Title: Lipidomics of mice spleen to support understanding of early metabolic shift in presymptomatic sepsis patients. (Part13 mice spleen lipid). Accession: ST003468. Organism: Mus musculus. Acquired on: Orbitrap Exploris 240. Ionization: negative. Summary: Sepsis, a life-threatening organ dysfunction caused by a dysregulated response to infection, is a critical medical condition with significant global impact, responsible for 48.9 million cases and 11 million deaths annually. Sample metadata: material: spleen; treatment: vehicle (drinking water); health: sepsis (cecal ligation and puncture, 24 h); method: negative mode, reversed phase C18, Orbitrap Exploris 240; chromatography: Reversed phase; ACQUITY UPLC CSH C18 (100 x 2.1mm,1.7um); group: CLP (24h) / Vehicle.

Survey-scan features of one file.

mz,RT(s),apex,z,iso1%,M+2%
629.066,142,2.7e5,-,-,-
621.091,142,2.5e5,-,-,-
604.043,142,2.5e5,-,-,-
561.041,142,2.5e5,-,-,-
533.117,143,7.6e5,-,-,-
656.022,143,3.4e5,-,-,-
628.068,143,3.0e5,-,-,-
610.062,143,3.0e5,-,-,-
811.319,143,7.4e5,1,80,59
440.074,144,3.0e5,-,-,-
232.764,144,1.6e5,-,-,-
785.092,145,7.3e5,1,50,-
390.077,145,5.5e5,-,-,-
1022.156,145,4.9e5,-,-,-
1024.155,145,3.4e5,1,61,-
502.859,145,2.3e5,-,-,-
691.997,145,1.9e5,1,60,100
735.094,145,1.6e5,-,-,-
797.961,145,5.3e5,1,47,38
707.075,145,4.4e5,1,67,72
805.993,145,4.4e5,1,63,76
808.991,145,2.8e5,-,-,-
637.142,145,2.3e5,-,-,-
866.221,145,1.9e5,-,-,-
857.325,145,1.9e5,-,-,-
656.068,145,1.8e5,-,-,-
711.072,145,1.8e5,-,-,-
666.096,145,1.6e5,-,-,-
595.095,146,9.7e5,1,41,41
787.066,146,9.1e5,1,64,52
623.954,146,5.1e5,1,42,43
795.964,146,4.7e5,1,65,-
652.044,146,4.5e5,1,41,-
635.980,146,4.3e5,1,37,-
683.057,146,1.7e5,-,-,-
659.999,146,4.8e5,1,50,90
680.057,146,4.1e5,1,44,28
663.996,146,2.3e5,1,29,-
670.028,147,8.3e5,1,52,69
205.840,148,3.3e5,-,-,-
215.868,148,3.3e5,-,-,-
217.866,148,2.3e5,-,-,-
225.897,148,1.7e5,-,-,-
249.978,148,1.6e5,-,-,-
239.949,148,1.5e5,-,-,-
256.955,150,6.5e5,-,-,-
547.092,150,4.1e5,1,41,-
566.017,150,1.6e5,1,40,-
419.180,152,3.8e5,1,24,-
257.819,153,1.6e5,-,-,-
711.072,153,1.6e5,1,56,44
625.984,156,2.0e5,1,45,66
615.955,156,1.9e5,1,44,83
607.059,157,6.6e5,1,42,29
468.150,158,2.1e5,1,25,57
547.092,158,1.5e5,1,46,-
506.123,159,1.6e5,-,-,-
671.099,161,3.4e5,1,62,48
787.064,161,1.5e5,1,56,43
465.304,162,1.4e6,1,31,3
207.837,163,3.2e5,-,-,-
341.049,167,2.8e5,-,-,-
651.104,168,9.3e5,1,51,36
670.028,168,5.4e5,1,59,71
419.180,168,3.5e5,1,27,-
680.057,168,2.9e5,1,61,40
255.822,168,1.6e5,-,-,-
493.242,170,3.0e5,-,-,-
221.025,170,2.8e5,-,-,-
299.002,170,2.4e5,-,-,-
219.845,171,5.8e5,-,-,-
221.842,171,3.9e5,-,-,-
771.992,173,7.8e5,-,-,-
769.995,173,7.4e5,-,-,-
773.990,174,5.3e5,-,-,-
795.031,174,4.5e5,-,-,-
769.129,174,3.9e5,1,70,-
805.059,174,3.7e5,1,66,-
742.051,174,3.3e5,-,-,-
741.135,174,3.1e5,-,-,-
1294.276,175,7.9e5,-,-,-
757.025,175,5.3e5,1,59,83
710.078,175,4.4e5,-,-,-
637.148,175,4.0e5,-,-,-
697.127,175,3.7e5,-,-,-
700.049,175,2.4e5,-,-,-
1307.207,175,2.1e5,-,-,-
716.156,175,1.7e5,-,-,-
822.063,175,1.6e5,-,-,-
299.043,175,1.1e6,-,-,-
203.087,175,1.1e6,-,-,-
775.105,175,7.5e5,-,-,-
317.072,175,6.3e5,-,-,-
636.151,175,5.5e5,-,-,-
709.078,175,5.2e5,-,-,-
699.124,175,5.0e5,1,56,38
771.037,175,4.2e5,-,-,-
701.047,175,3.2e5,-,-,-
731.118,175,2.7e5,-,-,-
770.038,175,2.5e5,-,-,-
